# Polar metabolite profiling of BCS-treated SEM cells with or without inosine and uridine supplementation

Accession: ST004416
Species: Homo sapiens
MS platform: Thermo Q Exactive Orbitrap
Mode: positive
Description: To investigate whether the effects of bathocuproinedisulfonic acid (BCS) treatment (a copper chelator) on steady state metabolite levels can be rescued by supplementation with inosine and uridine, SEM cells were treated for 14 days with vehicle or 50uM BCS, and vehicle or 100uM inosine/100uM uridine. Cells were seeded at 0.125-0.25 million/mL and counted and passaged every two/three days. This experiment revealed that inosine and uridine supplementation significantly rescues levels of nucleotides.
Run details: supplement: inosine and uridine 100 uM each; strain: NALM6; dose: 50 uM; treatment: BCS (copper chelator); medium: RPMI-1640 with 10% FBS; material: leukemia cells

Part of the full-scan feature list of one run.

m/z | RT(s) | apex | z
193.143 | 144 | 1.3e6 | -
184.133 | 145 | 1.5e6 | -
239.149 | 147 | 1.2e7 | 1
256.175 | 147 | 2.7e6 | -
522.087 | 148 | 1.6e6 | -
238.082 | 149 | 1.6e6 | -
196.097 | 149 | 1.4e6 | -
195.123 | 153 | 1.2e7 | 1
192.159 | 154 | 1.2e6 | -
170.117 | 156 | 4.1e6 | -
114.091 | 156 | 3.5e6 | -
121.076 | 156 | 2.2e6 | -
167.081 | 157 | 1.7e7 | 1
188.128 | 157 | 1.4e6 | -
142.123 | 157 | 1.3e6 | -
149.071 | 159 | 2.2e6 | -
130.086 | 162 | 1.4e6 | -
151.096 | 163 | 6.4e6 | 1
168.123 | 163 | 1.6e6 | -
298.096 | 166 | 4.8e6 | 1
170.045 | 167 | 4.0e6 | 1
188.055 | 168 | 2.1e6 | -
155.081 | 172 | 1.6e6 | -
477.950 | 177 | 4.8e6 | 1
123.055 | 178 | 5.0e6 | 1
466.907 | 178 | 2.0e6 | 1
873.920 | 178 | 1.2e6 | 1
450.933 | 179 | 7.4e6 | 1
102.055 | 182 | 1.2e6 | -
232.154 | 183 | 3.2e6 | 1
165.048 | 183 | 1.6e6 | -
257.076 | 186 | 2.1e7 | 1
410.940 | 186 | 2.0e6 | 1
353.116 | 189 | 4.0e6 | 1
445.977 | 192 | 1.4e8 | 1
185.092 | 192 | 2.1e7 | 1
220.118 | 193 | 2.4e7 | 1
647.458 | 198 | 7.6e6 | 1
170.081 | 200 | 6.1e6 | 1
343.113 | 205 | 1.8e6 | -
113.071 | 208 | 1.2e6 | -
130.159 | 209 | 2.9e6 | -
130.159 | 214 | 3.1e6 | -
129.105 | 214 | 1.9e6 | -
120.081 | 220 | 8.8e6 | -
180.087 | 220 | 4.7e6 | 1
143.081 | 223 | 2.1e6 | 1
136.062 | 229 | 8.5e6 | 1
167.090 | 230 | 3.2e6 | -
120.081 | 231 | 1.6e7 | 1
124.087 | 231 | 1.2e6 | -
129.105 | 232 | 1.1e7 | -
166.086 | 234 | 3.2e7 | -
176.113 | 234 | 2.0e7 | -
175.110 | 234 | 1.9e6 | -
114.066 | 236 | 6.4e6 | 1
117.085 | 236 | 3.5e6 | 1
172.106 | 236 | 1.5e6 | -
289.055 | 238 | 4.1e6 | 1
130.159 | 245 | 3.5e6 | -
114.066 | 247 | 3.0e6 | -
133.105 | 251 | 2.3e6 | -
86.096 | 252 | 7.7e6 | -
139.119 | 255 | 7.5e6 | -
130.159 | 256 | 4.3e6 | -
204.123 | 257 | 1.5e6 | 1
137.046 | 261 | 3.6e6 | 1
132.102 | 262 | 4.2e7 | -
148.060 | 262 | 2.2e6 | -
139.119 | 263 | 1.0e7 | -
137.046 | 264 | 3.5e6 | -
173.092 | 264 | 2.1e6 | 1
118.086 | 270 | 1.2e7 | -
202.071 | 270 | 1.9e6 | -
89.997 | 270 | 1.2e6 | -
414.034 | 270 | 1.2e6 | 1
86.096 | 272 | 1.4e7 | -
414.005 | 274 | 2.2e8 | 1
809.977 | 274 | 2.5e7 | 1
139.119 | 274 | 1.1e7 | -
378.968 | 274 | 2.7e6 | 1
192.087 | 274 | 2.5e6 | -
89.997 | 274 | 1.2e6 | -
187.180 | 277 | 3.6e6 | 1
139.119 | 283 | 2.0e7 | -
528.074 | 284 | 2.0e6 | 1
132.102 | 285 | 9.1e7 | 1
86.096 | 285 | 2.9e7 | 1
133.105 | 285 | 6.4e6 | 1
118.086 | 286 | 1.0e8 | 1
92.110 | 286 | 5.1e6 | -
119.090 | 287 | 5.9e6 | 1
560.045 | 289 | 1.1e6 | 1
156.072 | 290 | 4.9e6 | -
263.076 | 290 | 3.1e6 | 1
245.065 | 290 | 1.4e6 | 1
124.087 | 294 | 2.6e6 | -
127.061 | 297 | 2.1e6 | 1
156.072 | 301 | 2.4e7 | -
133.032 | 301 | 1.3e7 | -
158.068 | 301 | 1.1e6 | -
150.058 | 302 | 3.2e7 | 1
138.049 | 302 | 8.3e6 | -
205.097 | 302 | 7.8e6 | -
104.053 | 302 | 2.3e6 | 1
109.063 | 302 | 1.5e6 | -
188.071 | 305 | 9.8e6 | 1
139.119 | 306 | 4.8e6 | -
203.103 | 307 | 3.0e6 | -
132.102 | 315 | 1.6e7 | -
185.092 | 316 | 4.1e6 | -
102.055 | 317 | 1.8e7 | -
102.055 | 322 | 2.3e7 | -
120.065 | 324 | 2.4e7 | 1
130.159 | 324 | 1.2e7 | 1
102.055 | 328 | 2.9e7 | -
132.102 | 330 | 1.1e7 | -
160.133 | 331 | 3.3e6 | -
516.038 | 331 | 1.2e6 | 1
102.055 | 333 | 3.1e7 | -
102.055 | 336 | 3.1e7 | 1
132.102 | 337 | 1.2e7 | -
192.050 | 337 | 5.1e6 | 1
160.133 | 342 | 4.8e6 | -
222.097 | 345 | 7.4e6 | 1
124.100 | 345 | 5.2e6 | -
77.091 | 345 | 1.7e6 | -
72.081 | 346 | 2.6e6 | 1
122.084 | 347 | 5.7e6 | -
178.123 | 347 | 2.7e6 | 1
241.154 | 348 | 1.2e6 | 1
116.066 | 350 | 1.2e6 | -
116.071 | 352 | 2.6e8 | 1
122.084 | 352 | 1.1e7 | -
240.109 | 352 | 1.4e6 | 1
116.066 | 354 | 2.1e6 | -
102.128 | 354 | 1.9e6 | 1
117.074 | 356 | 1.7e7 | 1
116.103 | 356 | 1.3e6 | 1
122.084 | 358 | 1.4e7 | -
116.104 | 358 | 1.7e6 | 1
166.072 | 358 | 1.2e6 | 1
116.070 | 360 | 3.2e8 | 1
117.074 | 360 | 1.9e7 | 1
70.065 | 360 | 8.2e6 | 1
158.154 | 361 | 2.5e6 | 1
418.951 | 362 | 2.5e6 | -
116.071 | 363 | 2.6e8 | 1
122.084 | 363 | 1.2e7 | -
160.133 | 363 | 1.3e6 | -
116.070 | 366 | 2.3e8 | -
814.932 | 366 | 4.9e6 | 1
434.935 | 366 | 1.6e6 | 1
418.961 | 367 | 8.8e6 | 1
116.075 | 369 | 1.4e6 | -
130.123 | 371 | 2.5e6 | 1
194.048 | 371 | 1.8e6 | -
120.065 | 373 | 1.4e7 | -
206.102 | 373 | 2.5e6 | 1
257.076 | 373 | 1.3e6 | 1
130.050 | 375 | 1.9e6 | -
390.119 | 376 | 1.4e6 | 1
275.087 | 377 | 1.7e6 | 1
279.071 | 378 | 1.4e6 | -
136.076 | 380 | 8.1e6 | -
378.139 | 381 | 1.4e7 | 1
102.055 | 381 | 4.9e6 | -
261.060 | 381 | 1.9e6 | -
442.099 | 381 | 1.4e6 | 1
189.087 | 381 | 1.2e6 | -
322.076 | 381 | 1.1e6 | -
115.039 | 382 | 4.0e6 | -
170.092 | 382 | 1.8e6 | -
146.117 | 382 | 1.2e6 | -
182.081 | 383 | 3.0e7 | 1
192.108 | 383 | 1.6e7 | -
136.076 | 383 | 8.7e6 | 1
165.055 | 383 | 8.0e6 | 1
145.100 | 383 | 3.6e6 | -
174.085 | 383 | 3.4e6 | -
444.149 | 383 | 2.8e6 | 1
382.134 | 383 | 2.5e6 | 1
123.044 | 383 | 2.5e6 | 1
454.177 | 383 | 1.4e6 | -
147.044 | 383 | 1.3e6 | -
197.044 | 383 | 1.2e6 | -
263.076 | 384 | 8.6e7 | 1
245.065 | 384 | 2.7e7 | 1
285.058 | 384 | 2.9e6 | 1
128.071 | 384 | 2.2e6 | 1
461.358 | 384 | 1.1e6 | -
190.035 | 385 | 5.4e6 | 1
227.055 | 385 | 1.3e6 | 1
188.101 | 385 | 1.2e6 | -
162.112 | 386 | 1.3e7 | 1
225.072 | 386 | 5.5e6 | 1
185.092 | 386 | 1.9e6 | -
120.065 | 389 | 9.3e6 | -
208.045 | 389 | 3.7e6 | 1
144.029 | 389 | 1.4e6 | -
307.065 | 390 | 3.2e6 | 1
230.027 | 390 | 2.4e6 | 1
289.055 | 390 | 1.3e6 | 1
249.108 | 393 | 2.4e6 | 1
175.108 | 396 | 4.5e6 | 1
173.092 | 396 | 1.8e6 | 1
226.180 | 400 | 1.9e6 | 1
232.081 | 400 | 1.5e6 | 1
166.053 | 403 | 4.3e6 | 1
172.067 | 404 | 1.2e6 | -
204.087 | 405 | 1.3e6 | -
269.039 | 411 | 2.0e6 | 1
120.065 | 412 | 9.2e6 | -
666.131 | 412 | 1.7e6 | 1
252.107 | 412 | 1.5e6 | -
247.057 | 413 | 8.6e6 | 1
203.066 | 413 | 2.4e6 | 1
74.096 | 413 | 1.8e6 | -
120.065 | 416 | 9.5e6 | -
319.005 | 416 | 7.6e6 | 1
182.081 | 416 | 5.2e6 | -
294.081 | 416 | 1.1e6 | 1
118.086 | 418 | 1.0e7 | -
323.012 | 418 | 7.1e6 | -
104.071 | 418 | 2.2e6 | 1
122.081 | 419 | 7.4e6 | 1
102.055 | 419 | 7.1e6 | -
132.102 | 419 | 4.4e6 | 1
192.050 | 420 | 4.8e7 | 1
250.092 | 420 | 2.6e6 | 1
150.058 | 423 | 1.2e6 | -
247.140 | 425 | 3.1e6 | 1
205.068 | 428 | 8.1e6 | 1
257.077 | 433 | 1.2e6 | -
232.043 | 435 | 1.5e6 | -
165.087 | 436 | 1.4e6 | -
116.071 | 437 | 4.0e7 | -
132.066 | 438 | 4.0e7 | 1
219.097 | 438 | 2.0e6 | -
130.050 | 438 | 1.8e6 | 1
132.076 | 443 | 2.3e8 | -
133.074 | 444 | 3.7e6 | -
102.055 | 445 | 4.0e6 | -
441.162 | 446 | 1.9e7 | 1
118.086 | 446 | 8.4e6 | -
132.071 | 446 | 2.7e6 | -
362.083 | 446 | 1.9e6 | -
134.081 | 449 | 2.9e6 | -
130.159 | 450 | 3.4e6 | 1
280.092 | 450 | 2.9e6 | -
257.998 | 450 | 1.7e6 | -
258.218 | 450 | 1.7e6 | -
133.074 | 451 | 8.1e6 | -
132.116 | 451 | 4.4e6 | -
132.035 | 451 | 3.2e6 | -
284.106 | 451 | 1.9e6 | -
667.135 | 451 | 1.1e6 | -
104.107 | 452 | 3.1e7 | 1
258.124 | 453 | 4.1e6 | -
389.179 | 453 | 2.3e6 | -
411.120 | 453 | 1.9e6 | -
132.067 | 454 | 2.6e8 | 1
90.055 | 454 | 1.3e7 | -
412.117 | 454 | 5.0e6 | 1
666.131 | 454 | 4.2e6 | -
258.223 | 454 | 2.2e6 | -
258.128 | 454 | 1.4e6 | -
442.127 | 454 | 1.2e6 | -
125.000 | 456 | 3.4e6 | -
86.096 | 456 | 1.1e6 | -
132.076 | 457 | 9.7e8 | 1
133.074 | 457 | 1.1e7 | 1
72.055 | 457 | 1.3e6 | -
258.110 | 458 | 6.7e8 | 1
132.067 | 458 | 2.6e8 | 1
133.080 | 458 | 4.6e7 | 1
184.073 | 458 | 2.7e6 | -
263.146 | 458 | 1.4e6 | -
285.046 | 458 | 1.1e6 | -
102.055 | 459 | 7.9e6 | -
713.065 | 459 | 7.8e6 | -
86.060 | 459 | 7.6e6 | 1
715.062 | 459 | 6.5e6 | 1
74.060 | 459 | 2.8e6 | -
233.077 | 459 | 2.4e6 | -
114.055 | 459 | 2.3e6 | -
259.107 | 459 | 2.2e6 | -
719.056 | 459 | 1.4e6 | -
177.043 | 459 | 1.2e6 | -
132.086 | 460 | 4.5e6 | -
338.049 | 460 | 3.9e6 | -
340.046 | 460 | 3.3e6 | -
336.088 | 460 | 2.7e6 | 1
114.066 | 460 | 2.6e6 | -
444.056 | 460 | 2.3e6 | -
448.050 | 460 | 2.1e6 | -
497.059 | 460 | 1.9e6 | -
410.073 | 460 | 1.8e6 | 1
342.044 | 460 | 1.4e6 | -
179.040 | 460 | 1.2e6 | -
120.065 | 461 | 3.3e7 | 1
147.076 | 461 | 7.3e6 | -
711.068 | 461 | 6.5e6 | 1
709.071 | 461 | 3.6e6 | -
446.053 | 461 | 3.0e6 | -
338.341 | 461 | 2.7e6 | -
132.083 | 461 | 2.7e6 | -
336.052 | 461 | 2.6e6 | -
499.056 | 461 | 2.1e6 | -
251.124 | 461 | 2.0e6 | -
501.053 | 461 | 1.8e6 | -
122.096 | 461 | 1.7e6 | -
134.070 | 461 | 1.6e6 | -
432.143 | 461 | 1.4e6 | -
90.055 | 463 | 2.8e7 | 1
129.066 | 463 | 8.6e6 | 1
203.066 | 463 | 8.0e6 | 1
125.076 | 463 | 5.9e6 | -
717.060 | 463 | 4.1e6 | -
355.068 | 463 | 1.7e6 | 1
210.061 | 463 | 1.7e6 | -
185.056 | 463 | 1.4e6 | -
391.052 | 463 | 1.3e6 | -
319.063 | 463 | 1.2e6 | -
209.077 | 463 | 1.2e6 | -
393.049 | 463 | 1.1e6 | -
116.071 | 464 | 2.7e7 | -
174.040 | 464 | 6.0e6 | -
334.089 | 464 | 2.2e6 | -
132.115 | 464 | 1.8e6 | -
256.104 | 464 | 1.8e6 | -
232.042 | 464 | 1.5e6 | -
133.080 | 465 | 2.8e7 | -
212.095 | 465 | 1.3e7 | 1
94.062 | 465 | 3.2e6 | -
170.058 | 466 | 2.5e7 | 1
348.070 | 466 | 1.1e7 | 1
136.062 | 466 | 1.4e6 | -
249.108 | 467 | 2.0e6 | 1
281.098 | 467 | 1.3e6 | -
132.088 | 467 | 1.2e6 | -
132.037 | 468 | 1.2e6 | -
141.999 | 472 | 2.4e6 | -
147.076 | 474 | 1.7e8 | -
101.071 | 474 | 3.0e6 | -
146.092 | 474 | 1.8e6 | -
130.043 | 474 | 1.2e6 | -
437.092 | 475 | 1.1e6 | -
132.072 | 475 | 1.1e6 | -
664.116 | 476 | 1.5e7 | 1
332.561 | 476 | 3.2e6 | 2
123.055 | 476 | 1.9e6 | -
147.069 | 476 | 1.9e6 | -
84.044 | 477 | 1.5e7 | -
110.027 | 477 | 8.0e6 | -
100.112 | 477 | 1.7e6 | -
130.045 | 480 | 2.9e6 | -
169.058 | 480 | 1.9e6 | -
148.080 | 481 | 1.9e7 | -
84.044 | 482 | 2.1e7 | -
101.071 | 482 | 6.4e6 | -
130.050 | 484 | 4.7e8 | 1
101.071 | 484 | 7.4e6 | 1
147.076 | 485 | 4.2e8 | 1
171.076 | 485 | 1.1e7 | 1
148.073 | 485 | 3.3e6 | -
131.047 | 485 | 1.8e6 | -
126.022 | 487 | 2.1e8 | 1
251.036 | 487 | 1.7e7 | 1
110.027 | 487 | 9.8e6 | -
167.048 | 487 | 4.4e6 | 1
127.025 | 487 | 4.4e6 | -
501.066 | 487 | 3.7e6 | 1
130.046 | 487 | 3.1e6 | -
376.051 | 487 | 2.7e6 | -
148.004 | 487 | 1.8e6 | -
751.093 | 487 | 1.2e6 | -
148.060 | 488 | 7.8e6 | -
147.082 | 488 | 3.1e6 | -
626.079 | 488 | 2.1e6 | 1
130.009 | 488 | 2.0e6 | -
147.027 | 488 | 1.7e6 | -
127.021 | 488 | 1.6e6 | -
130.055 | 489 | 3.3e6 | 1
108.011 | 489 | 2.1e6 | -
773.075 | 489 | 1.5e6 | 1
126.027 | 489 | 1.4e6 | 1
132.065 | 490 | 1.1e7 | -
101.071 | 490 | 7.7e6 | -
130.054 | 490 | 2.2e6 | -
130.089 | 490 | 2.2e6 | -
90.055 | 491 | 1.5e7 | -
147.071 | 491 | 2.7e6 | -
666.132 | 491 | 2.2e6 | 1
147.081 | 491 | 1.9e6 | -
84.044 | 492 | 2.3e7 | -
147.123 | 492 | 1.9e6 | -
368.082 | 492 | 1.1e6 | -
104.071 | 494 | 3.3e6 | -
128.018 | 496 | 5.1e6 | -
